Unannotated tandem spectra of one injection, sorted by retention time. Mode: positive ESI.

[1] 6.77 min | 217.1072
ProductMz: 217.105 165.008 204.132 153.976 132.975 107.084 211.030
norm. int.: 100 11 8 7 6 5 4

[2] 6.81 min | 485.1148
ProductMz: 485.114 330.909 319.229 151.938 225.056 373.090 481.025 80.946 136.105 380.999 423.916 173.083 259.038 483.497 452.787 482.822 422.018
norm. int.: 100 6 6 5 5 5 5 5 5 4 4 4 4 4 4 3 3

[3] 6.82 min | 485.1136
ProductMz: 485.116 482.788 180.946 193.040 483.131 343.253 227.036 282.251 341.090 350.981
norm. int.: 100 5 5 5 5 4 4 3 3 3

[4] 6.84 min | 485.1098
ProductMz: 485.112 428.109 352.755 446.183 225.061 325.085 212.023 261.039 283.028 338.991 340.912 461.040 294.962 313.284 350.905 429.149 227.050 343.113
norm. int.: 100 10 7 5 5 5 5 5 4 4 4 4 4 4 4 4 4 4

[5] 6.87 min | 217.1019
ProductMz: 217.104 193.103 151.894
norm. int.: 100 13 5

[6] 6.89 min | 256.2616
ProductMz: 256.264 233.154 176.963 189.114 233.036 195.992 247.059
norm. int.: 100 10 8 6 5 5 5

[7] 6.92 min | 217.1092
ProductMz: 135.093 154.970 202.088 151.941
norm. int.: 100 75 75 71

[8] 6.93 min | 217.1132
ProductMz: 157.994 144.048 80.947 151.942
norm. int.: 100 96 83 78

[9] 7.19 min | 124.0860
ProductMz: 124.087 123.095 123.844
norm. int.: 100 14 5

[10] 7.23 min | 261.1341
ProductMz: 261.132 211.842 201.182 81.071 179.012 113.091 259.189
norm. int.: 100 7 5 5 4 4 3

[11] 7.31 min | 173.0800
ProductMz: 173.079 107.951 156.068
norm. int.: 100 9 5

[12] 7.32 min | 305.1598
ProductMz: 305.158 80.945 290.124 193.128 283.062 303.154 173.011
norm. int.: 100 7 7 6 6 5 5

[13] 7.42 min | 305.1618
ProductMz: 305.158 245.110 128.958 218.164 303.156
norm. int.: 100 11 7 6 5

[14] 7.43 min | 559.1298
ProductMz: 559.132 301.216 217.118 543.392 225.066 227.025 344.966 507.087 358.036 532.358 297.083 325.141 373.104 356.784 408.045 498.024 447.115 557.252
norm. int.: 100 7 3 3 3 3 3 3 3 3 3 3 3 2 2 2 2 2

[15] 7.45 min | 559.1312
ProductMz: 559.130 372.093 373.098 357.075 557.017 225.073 335.172 487.383 371.104 543.209 424.815 556.292 356.067 515.831 320.019 437.417 529.456 226.954
norm. int.: 100 6 6 4 4 3 3 3 2 2 2 2 2 2 2 2 2 2

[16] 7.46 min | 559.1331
ProductMz: 559.133 224.065 354.944 357.131 374.104 287.009 356.072 520.338 371.087 514.955 426.876 275.041 404.892 489.155 211.000 384.971 479.250 524.170
norm. int.: 100 12 8 8 7 6 6 6 6 6 6 5 5 5 5 5 5 5

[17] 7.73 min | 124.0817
ProductMz: 108.053 107.062
norm. int.: 100 88

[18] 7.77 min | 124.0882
ProductMz: 124.087 83.057
norm. int.: 100 8

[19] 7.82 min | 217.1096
ProductMz: 217.107 116.972 192.968 215.053
norm. int.: 100 4 4 3

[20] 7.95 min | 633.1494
ProductMz: 633.148 373.097 301.052 198.936 374.121 357.060 337.088 173.078 356.077 223.060 285.003 344.187 371.111 355.064 583.059 191.004 447.123 631.425
norm. int.: 100 7 7 6 5 5 4 4 4 4 4 4 4 3 3 3 3 3

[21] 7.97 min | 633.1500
ProductMz: 633.151 373.097 355.069 356.069 299.053 375.090 268.176 298.082 286.006 586.008 219.064 225.091 629.978 199.057 225.062 490.995 157.089 208.032
norm. int.: 100 7 5 4 3 3 3 2 2 2 2 2 2 2 2 2 2 2

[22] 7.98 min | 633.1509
ProductMz: 633.149 285.020 373.096 448.108 301.054 372.111 261.116 357.093 493.072 604.195 141.049 354.992 150.048 572.419 463.307 498.688 445.137 475.480
norm. int.: 100 7 5 5 5 5 4 4 4 4 3 3 3 3 3 3 3 3

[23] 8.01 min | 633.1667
ProductMz: 446.124 223.058 341.316 613.144 224.067 240.098 357.078 600.955 356.065 590.508 554.960 171.013 366.993 377.097 176.031 462.996 475.335 547.092
norm. int.: 100 91 89 89 83 83 80 80 77 74 66 63 63 63 57 57 57 57

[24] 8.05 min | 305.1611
ProductMz: 305.157 163.908 190.905 280.834 244.127 82.946 184.888 236.907
norm. int.: 100 5 4 4 4 4 4 4

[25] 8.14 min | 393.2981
ProductMz: 393.300 149.024 391.233 198.158 356.929 391.199
norm. int.: 100 13 7 6 5 5

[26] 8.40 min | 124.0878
ProductMz: 124.087 83.063
norm. int.: 100 5

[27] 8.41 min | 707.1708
ProductMz: 707.167 285.012 287.010 373.104 393.249 301.066 641.407 169.057 196.075 233.939 703.560 284.970 564.023 264.985 224.064 297.085 299.077 233.893
norm. int.: 100 4 4 3 3 3 2 2 2 2 2 2 2 2 2 2 2 2

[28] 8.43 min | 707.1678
ProductMz: 707.169 162.906 285.012 356.074 149.046 225.044 372.102 299.065 355.075 362.038 697.707 437.041 461.902 190.894 433.097 209.091 298.219 342.760
norm. int.: 100 8 5 4 4 3 3 3 3 3 3 3 3 3 3 3 3 3

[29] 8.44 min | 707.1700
ProductMz: 707.170 373.103 371.102 223.065 176.046 345.014 230.992 162.921 149.047 362.997 173.077 208.918 203.053 286.991 298.067 607.563 704.223 268.851
norm. int.: 100 11 7 5 4 4 4 4 3 3 3 3 3 3 3 3 3 3

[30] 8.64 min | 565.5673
ProductMz: 565.573 310.314 282.287 285.818 311.314 327.330 309.332 299.311 281.296 309.310 233.077 283.303 557.513 364.976 395.236 342.772 547.375 395.164
norm. int.: 100 53 20 14 14 13 10 9 8 8 8 8 7 7 6 6 6 6

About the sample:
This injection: a blank or control run
